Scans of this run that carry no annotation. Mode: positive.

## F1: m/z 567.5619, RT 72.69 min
[
[128.1234, 0.14]
[141.1246, 0.16]
[142.1059, 0.21]
[169.1372, 0.13]
[183.2240, 0.17]
[254.2078, 0.41]
[282.3056, 0.37]
[283.3298, 0.14]
[297.3549, 0.12]
[298.3130, 0.34]
[310.3117, 0.88]
[311.2989, 0.64]
[398.3427, 0.12]
[485.5863, 0.16]
[507.3819, 0.45]
[511.2490, 0.24]
[549.3411, 1.00]
[550.4170, 0.29]
]

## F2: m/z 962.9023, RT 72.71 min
[
[311.2852, 0.42]
[577.5951, 0.21]
[578.5912, 0.69]
[579.5886, 0.55]
[604.6252, 0.11]
[605.6558, 0.11]
[606.5840, 0.13]
[607.6667, 0.12]
[634.7064, 0.13]
[635.6841, 0.10]
[660.6432, 0.13]
[661.6985, 0.35]
[662.6938, 0.85]
[663.7056, 1.00]
[688.7301, 0.47]
[689.6941, 0.63]
[944.9653, 0.12]
[945.9274, 0.69]
]

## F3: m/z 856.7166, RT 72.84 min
[
[184.0066, 1.00]
[592.5914, 0.03]
[796.7629, 0.03]
[838.2874, 0.03]
[838.9320, 0.08]
[839.7141, 0.05]
]

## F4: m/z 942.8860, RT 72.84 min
[
[106.8912, 0.06]
[179.8086, 0.05]
[184.0729, 1.00]
[185.0771, 0.07]
[266.9876, 0.07]
[277.0760, 0.05]
[291.2363, 0.06]
[484.0258, 0.06]
[491.3991, 0.06]
[523.1490, 0.05]
[613.6171, 0.07]
[783.1908, 0.06]
[814.4921, 0.05]
[839.3519, 0.05]
[920.4066, 0.06]
]

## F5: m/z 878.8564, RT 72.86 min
[
[125.0002, 0.03]
[146.9816, 0.08]
[184.0728, 1.00]
[185.0763, 0.11]
[207.9106, 0.02]
[577.5206, 0.02]
[578.5203, 0.03]
[580.5315, 0.03]
[606.5491, 0.03]
[674.6535, 0.04]
[696.6231, 0.02]
[820.6225, 0.08]
]

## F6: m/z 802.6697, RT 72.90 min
[
[184.0209, 1.00]
[619.7753, 0.02]
[661.7571, 0.02]
[742.8655, 0.03]
[766.9996, 0.04]
[784.6748, 0.21]
]

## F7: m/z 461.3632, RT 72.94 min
[
[141.1832, 0.39]
[289.1372, 0.62]
[303.1164, 0.61]
[307.2707, 0.16]
[321.0912, 0.17]
[335.3422, 0.08]
[356.2700, 0.08]
[391.4365, 0.09]
[401.3199, 0.43]
[402.2140, 0.15]
[415.4941, 0.13]
[419.3767, 0.12]
[425.2956, 0.28]
[426.3388, 0.08]
[443.2756, 1.00]
[444.3243, 0.48]
[452.5271, 0.27]
[459.4176, 0.12]
]

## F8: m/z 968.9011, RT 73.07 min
[
[619.7480, 0.16]
[647.8262, 0.20]
[758.8284, 0.11]
[856.9558, 0.11]
[882.0172, 0.10]
[905.5795, 0.09]
[908.0579, 0.10]
[909.0115, 0.18]
[910.3428, 0.24]
[911.1508, 0.12]
[921.9559, 0.12]
[933.7388, 0.09]
[938.1731, 0.09]
[949.0219, 0.10]
[950.2573, 0.61]
[951.1406, 1.00]
[952.0566, 0.73]
[967.0458, 0.11]
]

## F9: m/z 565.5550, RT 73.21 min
[
[141.1352, 0.10]
[155.1398, 0.11]
[169.1875, 0.07]
[183.1783, 0.11]
[197.1747, 0.07]
[239.2148, 0.11]
[253.1819, 0.17]
[281.2475, 0.59]
[282.2395, 0.12]
[291.2603, 0.17]
[297.3249, 0.16]
[299.3450, 0.17]
[309.2615, 1.00]
[310.3304, 0.10]
[327.3167, 0.19]
[505.2612, 0.11]
[547.4971, 0.59]
[548.4433, 0.52]
]

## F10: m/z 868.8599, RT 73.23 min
[
[106.8849, 0.02]
[114.0389, 0.02]
[116.8967, 0.03]
[149.1498, 0.03]
[184.0729, 1.00]
[195.2272, 0.02]
[235.7891, 0.02]
[335.9297, 0.03]
[368.2560, 0.02]
[398.0585, 0.03]
[472.1848, 0.02]
[485.9961, 0.02]
[536.5444, 0.03]
[581.9440, 0.02]
[674.4793, 0.03]
[675.6527, 0.03]
[786.6592, 0.03]
]

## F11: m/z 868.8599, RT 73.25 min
[
[183.9873, 0.22]
[220.1446, 0.16]
[303.2281, 0.14]
[305.1106, 0.30]
[391.2791, 0.13]
[573.6886, 0.13]
[576.5089, 0.15]
[628.4908, 0.28]
[756.6741, 0.50]
[762.9386, 0.19]
[809.0088, 0.41]
[809.8091, 0.21]
[818.3949, 0.13]
[825.9640, 0.14]
[834.2057, 0.28]
[836.1133, 0.22]
[850.8701, 1.00]
[852.2744, 0.20]
]

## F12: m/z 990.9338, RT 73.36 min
[
[576.6235, 0.06]
[577.5436, 0.11]
[578.6075, 0.18]
[579.7000, 0.14]
[603.6122, 0.14]
[604.6025, 0.39]
[605.6281, 0.40]
[606.5952, 0.12]
[607.6245, 0.07]
[662.7328, 0.07]
[688.7013, 0.10]
[689.7689, 0.31]
[690.7130, 0.78]
[691.7118, 1.00]
[716.7429, 0.13]
[717.7279, 0.25]
[719.8462, 0.09]
[973.9607, 0.31]
]

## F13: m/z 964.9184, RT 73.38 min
[
[551.6293, 0.15]
[552.6816, 0.10]
[577.5819, 0.31]
[578.6216, 0.82]
[579.6342, 0.78]
[580.6808, 0.11]
[607.6656, 0.16]
[662.7642, 0.15]
[663.7290, 0.40]
[664.7251, 0.77]
[665.8070, 1.00]
[689.7478, 0.19]
[690.7618, 0.74]
[691.7620, 0.93]
[692.7382, 0.10]
[693.8177, 0.18]
[947.1257, 0.15]
[948.0858, 0.24]
]

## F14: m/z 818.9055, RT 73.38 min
[
[164.8541, 0.04]
[184.0730, 1.00]
[185.0779, 0.09]
[205.9599, 0.06]
[249.7446, 0.04]
[250.2058, 0.04]
[260.9687, 0.04]
[262.8176, 0.04]
[289.8619, 0.04]
[289.8865, 0.04]
[328.7900, 0.04]
[335.3424, 0.04]
[452.7947, 0.05]
[454.3289, 0.04]
]

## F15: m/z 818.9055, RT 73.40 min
[
[184.0656, 0.22]
[344.2091, 0.09]
[547.5321, 0.09]
[649.5185, 0.08]
[663.8193, 0.08]
[681.6826, 0.07]
[716.8458, 0.09]
[758.1450, 0.07]
[758.9325, 0.38]
[759.6451, 0.23]
[782.9379, 0.08]
[784.0054, 0.07]
[788.0822, 0.17]
[794.9606, 0.08]
[800.8210, 1.00]
[801.8284, 0.71]
[802.5148, 0.11]
[808.4536, 0.07]
]

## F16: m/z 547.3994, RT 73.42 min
[
[193.0650, 0.02]
[305.1649, 1.00]
[323.1660, 0.21]
[417.1877, 0.06]
[435.2679, 0.59]
[487.4755, 0.04]
[489.3615, 0.02]
[529.5270, 0.19]
[530.4025, 0.41]
]

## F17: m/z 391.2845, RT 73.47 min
[
[71.0864, 0.06]
[113.0685, 0.23]
[148.9273, 0.80]
[166.9747, 0.16]
[261.1641, 0.22]
[279.0641, 1.00]
[373.2686, 0.04]
]

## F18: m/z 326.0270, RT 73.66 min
[
[222.9935, 0.02]
[223.9778, 0.04]
[224.9786, 0.32]
[266.0054, 0.42]
[266.9892, 1.00]
]

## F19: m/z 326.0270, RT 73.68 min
[
[165.1921, 0.03]
[188.2078, 0.03]
[233.1738, 0.05]
[234.1915, 0.02]
[266.1076, 1.00]
[267.0233, 0.42]
[268.1982, 0.04]
[269.1949, 0.04]
[279.2403, 0.02]
[281.2115, 0.02]
[283.2574, 0.03]
[284.2361, 0.03]
[290.2284, 0.03]
[307.3382, 0.14]
[308.3164, 0.22]
[309.2071, 0.06]
]

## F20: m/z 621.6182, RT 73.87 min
[
[155.2001, 0.13]
[309.3231, 0.27]
[335.1909, 0.10]
[347.4012, 0.11]
[365.3620, 0.21]
[427.1213, 0.34]
[433.1036, 0.09]
[508.8562, 0.07]
[561.3429, 0.20]
[563.5762, 0.09]
[565.2726, 0.35]
[566.3245, 0.09]
[579.1892, 0.09]
[589.3992, 0.13]
[603.5416, 0.72]
[604.5743, 1.00]
[612.3961, 0.14]
[619.1270, 0.12]
]

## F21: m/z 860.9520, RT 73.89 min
[
[183.9818, 0.31]
[409.7472, 0.13]
[607.3895, 0.14]
[608.4425, 0.19]
[609.8477, 0.14]
[616.6013, 0.14]
[679.9813, 0.21]
[748.8198, 0.19]
[765.7448, 0.12]
[800.7017, 0.16]
[803.1635, 0.12]
[825.4487, 0.15]
[826.1616, 0.16]
[842.5471, 0.73]
[843.4508, 1.00]
[844.3303, 0.39]
[845.1067, 0.11]
[852.3861, 0.31]
]

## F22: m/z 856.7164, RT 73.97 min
[
[183.9953, 1.00]
[592.5885, 0.05]
[744.8241, 0.03]
[796.8757, 0.02]
[797.7643, 0.03]
[838.8767, 0.08]
[839.7474, 0.04]
]

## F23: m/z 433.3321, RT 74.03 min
[
[98.9842, 1.00]
[208.9528, 0.11]
[210.9498, 0.14]
[212.9463, 0.02]
]

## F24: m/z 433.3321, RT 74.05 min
[
[208.8737, 0.08]
[210.8672, 0.09]
[275.0517, 0.02]
[289.1108, 0.04]
[318.9077, 0.13]
[320.8529, 1.00]
[321.8977, 0.04]
[322.8799, 0.83]
[415.3196, 0.06]
[416.2621, 0.06]
]

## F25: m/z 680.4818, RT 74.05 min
[
[125.0199, 0.35]
[133.0858, 0.88]
[207.9670, 0.38]
[218.1756, 0.32]
[316.7738, 0.31]
[329.0141, 0.34]
[352.0093, 0.31]
[362.9534, 0.32]
[402.4427, 0.34]
[404.0398, 0.32]
[455.0873, 0.32]
[491.9393, 0.32]
[492.0132, 0.33]
[494.2646, 0.36]
[512.2641, 0.58]
[550.3092, 1.00]
[571.9983, 0.31]
[606.3773, 0.87]
]

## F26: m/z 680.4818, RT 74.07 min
[
[536.4244, 0.08]
[546.4029, 0.12]
[551.5460, 0.06]
[567.7928, 0.15]
[568.4639, 0.06]
[573.0701, 0.08]
[603.5792, 0.09]
[617.5858, 0.06]
[624.4398, 0.71]
[633.7142, 0.12]
[635.6513, 0.10]
[644.9390, 0.09]
[659.2125, 0.06]
[661.9337, 0.07]
[662.5881, 0.87]
[663.4817, 1.00]
[664.7270, 0.12]
[676.1977, 0.09]
]

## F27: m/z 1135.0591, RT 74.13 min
[
[403.3953, 0.24]
[490.1611, 0.18]
[540.6013, 0.18]
[733.3490, 0.31]
[803.5938, 0.17]
[833.7922, 0.18]
[939.1736, 0.20]
[1035.3734, 0.16]
[1083.2743, 0.21]
[1086.1600, 0.26]
[1089.6073, 0.34]
[1091.4442, 0.49]
[1095.4506, 0.36]
[1102.8210, 0.20]
[1106.9801, 0.20]
[1116.5905, 0.45]
[1117.4447, 1.00]
[1118.4156, 0.36]
]

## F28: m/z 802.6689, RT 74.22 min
[
[183.9930, 1.00]
[549.6039, 0.02]
[738.7955, 0.03]
[742.7455, 0.04]
[749.7947, 0.02]
[779.5719, 0.03]
[784.6780, 0.13]
[785.4546, 0.03]
]

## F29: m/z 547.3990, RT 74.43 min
[
[193.0838, 0.02]
[305.1253, 1.00]
[323.1388, 0.21]
[379.2168, 0.04]
[417.0817, 0.07]
[435.2349, 0.62]
[487.3258, 0.03]
[529.5233, 0.21]
[530.4207, 0.38]
[538.5414, 0.04]
]

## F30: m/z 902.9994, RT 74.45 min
[
[184.0004, 0.07]
[601.6663, 0.21]
[602.9531, 0.07]
[603.5771, 1.00]
[604.7003, 0.10]
[621.6102, 0.08]
[623.5237, 0.07]
[790.7627, 0.08]
[843.7905, 0.25]
[844.9526, 0.16]
[867.0862, 0.08]
[868.2960, 0.08]
[882.3436, 0.07]
[884.3354, 0.28]
[885.2788, 0.67]
[885.9894, 0.90]
[886.9751, 0.09]
[894.4001, 0.09]
]

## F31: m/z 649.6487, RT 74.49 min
[
[252.1832, 0.08]
[396.2585, 0.07]
[427.7616, 0.10]
[461.2683, 0.09]
[506.2838, 0.08]
[527.5679, 0.07]
[537.4362, 0.14]
[589.4608, 0.32]
[591.3701, 0.14]
[593.4851, 0.89]
[603.5618, 0.09]
[607.0944, 0.10]
[617.5806, 0.11]
[631.4604, 0.99]
[632.4976, 1.00]
[633.6375, 0.12]
[641.1362, 0.16]
[643.5684, 0.09]
]

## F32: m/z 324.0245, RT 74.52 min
[
[168.1443, 0.03]
[207.1772, 0.02]
[211.1447, 0.02]
[225.2333, 0.02]
[232.1730, 0.02]
[249.3041, 0.03]
[263.1155, 0.02]
[264.0240, 1.00]
[265.0151, 0.54]
[266.2476, 0.05]
[268.2904, 0.05]
[281.1567, 0.03]
[282.0812, 0.05]
[292.3199, 0.03]
[296.3565, 0.04]
[305.3110, 0.13]
[306.2200, 0.32]
[307.2198, 0.16]
]

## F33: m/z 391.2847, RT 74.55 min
[
[113.0641, 0.32]
[148.9978, 0.81]
[166.9995, 0.18]
[261.0699, 0.24]
[279.1027, 1.00]
[373.2974, 0.03]
]

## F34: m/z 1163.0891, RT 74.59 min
[
[546.2593, 0.11]
[715.9089, 0.34]
[861.7144, 0.10]
[868.0909, 0.14]
[889.8802, 0.65]
[1080.3168, 0.12]
[1101.4921, 0.22]
[1106.9043, 0.24]
[1112.1852, 0.21]
[1117.3295, 0.50]
[1121.1621, 0.27]
[1130.3552, 0.20]
[1131.4471, 0.35]
[1144.9594, 1.00]
[1145.6877, 0.59]
[1146.4950, 0.20]
[1159.1028, 0.28]
[1160.9711, 0.55]
]

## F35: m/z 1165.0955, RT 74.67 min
[
[728.6108, 0.10]
[753.6080, 0.21]
[862.9475, 0.17]
[863.9500, 1.00]
[892.2609, 0.51]
[914.8414, 0.14]
[1009.5667, 0.09]
[1107.6090, 0.16]
[1118.2465, 0.09]
[1122.1718, 0.14]
[1124.2388, 0.09]
[1129.5103, 0.16]
[1132.3875, 0.19]
[1133.3590, 0.10]
[1146.5880, 0.33]
[1147.3243, 0.63]
[1148.3065, 0.12]
[1160.6283, 0.11]
]

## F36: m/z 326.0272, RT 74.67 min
[
[222.9936, 0.03]
[223.9780, 0.07]
[224.9786, 0.56]
[266.0054, 0.38]
[266.9891, 1.00]
]

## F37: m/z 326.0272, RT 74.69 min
[
[265.1646, 0.07]
[265.9937, 1.00]
[267.0789, 0.50]
[268.1837, 0.04]
[281.0681, 0.02]
[284.2594, 0.02]
[289.3586, 0.02]
[298.2962, 0.02]
[307.2474, 0.15]
[308.2125, 0.15]
[309.2112, 0.05]
]

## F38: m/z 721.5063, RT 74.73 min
[
[95.0854, 0.02]
[109.1010, 0.03]
[124.9994, 0.04]
[184.0729, 1.00]
[185.0765, 0.10]
]

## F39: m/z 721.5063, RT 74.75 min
[
[184.0753, 1.00]
[397.4116, 0.07]
[475.3604, 0.08]
[515.4805, 0.09]
[533.4969, 0.11]
[580.2231, 0.08]
[581.5018, 0.08]
[594.5510, 0.24]
[595.4916, 0.12]
[621.6288, 0.08]
[636.8573, 0.08]
[647.6018, 0.10]
[661.5107, 0.46]
[686.5546, 0.11]
[703.1976, 0.44]
[703.8947, 0.35]
[704.5482, 0.30]
[713.0819, 0.07]
]

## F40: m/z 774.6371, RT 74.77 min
[
[184.0141, 1.00]
[185.0662, 0.02]
[186.0101, 0.03]
[285.9793, 0.02]
[536.4632, 0.03]
[551.6255, 0.03]
[591.7819, 0.03]
[620.5309, 0.04]
[664.6295, 0.04]
[687.1201, 0.03]
[714.4799, 0.06]
[731.8821, 0.03]
[739.3201, 0.04]
[746.8075, 0.04]
[750.7451, 0.08]
[754.0334, 0.03]
[756.5776, 0.17]
[757.5913, 0.08]
]

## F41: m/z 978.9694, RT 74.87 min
[
[551.5011, 0.38]
[565.6357, 0.31]
[637.2753, 0.29]
[691.6343, 0.24]
[705.8160, 1.00]
[806.5647, 0.26]
[882.7627, 0.34]
[885.2712, 0.36]
[918.7797, 0.24]
[919.7493, 0.34]
[936.5731, 0.33]
[941.4905, 0.27]
[956.6307, 0.27]
[960.3049, 0.42]
[961.2725, 0.51]
[962.0691, 0.39]
[962.7434, 0.25]
[969.7263, 0.37]
]

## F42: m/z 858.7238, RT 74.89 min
[
[184.0094, 1.00]
[185.0528, 0.23]
[186.0139, 0.05]
[245.2977, 0.05]
[510.3273, 0.04]
[602.4752, 0.05]
[629.7020, 0.05]
[717.7828, 0.05]
[735.5028, 0.05]
[746.9451, 0.07]
[760.7241, 0.06]
[798.2451, 0.06]
[800.9188, 0.10]
[814.2878, 0.07]
[826.2332, 0.07]
[832.6696, 0.06]
[840.7983, 0.43]
[841.7142, 0.66]
]

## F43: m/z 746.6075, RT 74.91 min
[
[184.0294, 1.00]
[504.4539, 0.02]
[547.4288, 0.31]
[563.8652, 0.02]
[603.6326, 0.02]
[604.9690, 0.03]
[605.7149, 0.47]
[682.8184, 0.02]
[686.0927, 0.04]
[687.1724, 0.04]
[703.8765, 0.03]
[710.4253, 0.04]
[711.8005, 0.12]
[713.1401, 0.04]
[728.0054, 0.10]
[728.9558, 0.27]
[729.7633, 0.38]
[730.7552, 0.06]
]

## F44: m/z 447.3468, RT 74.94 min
[
[141.0937, 0.66]
[149.0325, 0.06]
[289.1078, 1.00]
[307.1754, 0.36]
[429.4256, 0.04]
[431.1058, 0.02]
]

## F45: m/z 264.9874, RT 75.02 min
[
[221.9923, 0.06]
[222.9763, 1.00]
[223.9778, 0.64]
[224.9785, 0.32]
[241.9872, 0.03]
[247.9719, 0.02]
[264.9867, 0.43]
]

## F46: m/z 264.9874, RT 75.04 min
[
[127.1280, 0.04]
[137.0791, 0.06]
[149.1286, 0.09]
[167.1572, 0.03]
[169.0912, 0.05]
[196.1938, 0.04]
[205.0997, 0.08]
[206.0513, 0.03]
[208.1739, 0.05]
[209.1299, 0.05]
[221.2306, 0.03]
[222.9458, 0.13]
[229.2678, 0.09]
[233.1865, 0.04]
[237.2020, 0.07]
[246.1481, 0.04]
[247.1708, 1.00]
[248.2181, 0.08]
]

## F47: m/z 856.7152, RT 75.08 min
[
[183.9707, 1.00]
[838.6575, 0.06]
[839.6918, 0.05]
]

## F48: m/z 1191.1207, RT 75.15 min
[
[322.3484, 0.04]
[430.5092, 0.05]
[889.8668, 1.00]
[890.9131, 0.06]
[917.9860, 0.39]
[1099.5646, 0.05]
[1133.1268, 0.05]
[1138.4447, 0.06]
[1159.3599, 0.09]
[1173.2880, 0.32]
]

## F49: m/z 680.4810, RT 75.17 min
[
[311.2218, 0.05]
[345.1957, 0.04]
[456.6517, 0.05]
[568.5513, 0.12]
[603.4367, 0.08]
[608.5565, 0.06]
[620.5640, 0.06]
[622.9420, 0.04]
[624.4681, 0.52]
[627.5027, 0.08]
[636.8488, 0.06]
[644.6437, 0.09]
[645.5711, 0.08]
[652.9036, 0.05]
[662.5576, 1.00]
[663.5610, 0.89]
[670.9771, 0.05]
[671.9709, 0.06]
]

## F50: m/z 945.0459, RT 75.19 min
[
[591.7405, 0.08]
[614.1248, 0.08]
[651.5423, 0.13]
[655.5590, 0.13]
[666.4227, 0.09]
[761.4801, 0.12]
[843.6329, 0.08]
[866.2615, 0.08]
[876.3738, 0.10]
[884.8468, 0.15]
[888.8063, 0.12]
[900.8140, 0.08]
[914.2944, 0.10]
[926.3647, 0.49]
[927.3158, 1.00]
[928.0846, 0.98]
[928.8251, 0.10]
[935.6840, 0.25]
]

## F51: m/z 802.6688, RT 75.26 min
[
[184.0258, 1.00]
[184.9483, 0.03]
[742.6639, 0.02]
[745.2462, 0.02]
[774.0377, 0.02]
[779.0449, 0.03]
[784.7255, 0.11]
[785.9860, 0.03]
]

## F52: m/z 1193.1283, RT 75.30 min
[
[544.0616, 0.24]
[657.2367, 0.28]
[890.0835, 0.32]
[890.9655, 0.80]
[891.9967, 0.77]
[892.8177, 0.47]
[918.8767, 0.76]
[940.2120, 0.22]
[1048.7213, 0.58]
[1054.9103, 0.30]
[1067.1624, 0.40]
[1105.2449, 0.41]
[1133.2090, 0.21]
[1136.9028, 0.76]
[1151.2412, 0.38]
[1157.2515, 0.75]
[1165.3339, 0.92]
[1175.6389, 1.00]
]

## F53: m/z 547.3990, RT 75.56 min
[
[193.0855, 0.02]
[305.0821, 1.00]
[323.1883, 0.19]
[417.3231, 0.06]
[435.2261, 0.56]
[488.3450, 0.02]
[528.7104, 0.02]
[529.5731, 0.16]
[530.3740, 0.26]
]

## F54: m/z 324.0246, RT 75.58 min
[
[154.1285, 0.02]
[254.2054, 0.04]
[264.0075, 1.00]
[265.0551, 0.51]
[267.2140, 0.02]
[279.2438, 0.02]
[281.1152, 0.03]
[282.1567, 0.05]
[296.2689, 0.03]
[305.2419, 0.10]
[306.2902, 0.29]
[307.3084, 0.05]
]

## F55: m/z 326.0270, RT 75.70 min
[
[223.9781, 0.04]
[224.9787, 0.33]
[266.0055, 0.40]
[266.9892, 1.00]
]

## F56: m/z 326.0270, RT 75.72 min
[
[233.1451, 0.03]
[264.9097, 0.04]
[265.9679, 1.00]
[266.9333, 0.35]
[268.1089, 0.03]
[284.2029, 0.03]
[307.3322, 0.06]
[308.2659, 0.10]
[309.2302, 0.10]
]

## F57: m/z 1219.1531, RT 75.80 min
[
[764.7897, 0.14]
[917.9182, 1.00]
[1088.1362, 0.09]
[1099.9489, 0.17]
[1122.1888, 0.09]
[1158.9486, 0.06]
[1162.0884, 0.12]
[1164.0475, 0.13]
[1169.3276, 0.10]
[1175.5051, 0.07]
[1176.5616, 0.11]
[1179.6578, 0.07]
[1182.6226, 0.09]
[1189.7577, 0.08]
[1201.3661, 0.20]
[1202.4249, 0.25]
[1217.4497, 0.07]
[1219.1469, 0.88]
]

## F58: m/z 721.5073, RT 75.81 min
[
[184.0730, 1.00]
[185.0766, 0.11]
[195.0297, 0.02]
[207.9604, 0.03]
[317.2747, 0.02]
[364.1819, 0.02]
[414.4821, 0.02]
[606.0515, 0.02]
]

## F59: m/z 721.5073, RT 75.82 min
[
[183.9891, 1.00]
[185.0047, 0.13]
[378.3482, 0.05]
[475.3145, 0.06]
[538.7869, 0.05]
[580.5269, 0.11]
[595.5200, 0.10]
[637.0134, 0.08]
[661.3940, 0.28]
[662.5050, 0.07]
[663.5569, 0.07]
[665.1604, 0.05]
[685.6183, 0.05]
[686.6144, 0.06]
[702.7566, 0.21]
[703.6725, 0.50]
[704.7689, 0.14]
[705.6038, 0.05]
]

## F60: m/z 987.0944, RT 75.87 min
[
[311.1839, 0.12]
[534.4248, 0.09]
[538.7928, 0.14]
[699.6816, 0.11]
[846.1731, 0.13]
[902.1144, 0.13]
[925.0966, 0.18]
[927.0128, 0.09]
[927.9282, 0.14]
[950.0702, 0.11]
[951.3719, 0.18]
[953.4795, 0.15]
[955.6482, 0.14]
[968.9525, 0.36]
[969.6749, 0.63]
[970.2788, 1.00]
[971.2455, 0.16]
[980.0978, 0.09]
]

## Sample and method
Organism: Homo sapiens
Acquired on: LTQ Orbitrap Velos
Time: 0 h
Method: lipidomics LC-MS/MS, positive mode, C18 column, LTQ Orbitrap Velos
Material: cultured lung cells, lipid extract
Strain: Calu-3
Treatment: mock infection
Extract: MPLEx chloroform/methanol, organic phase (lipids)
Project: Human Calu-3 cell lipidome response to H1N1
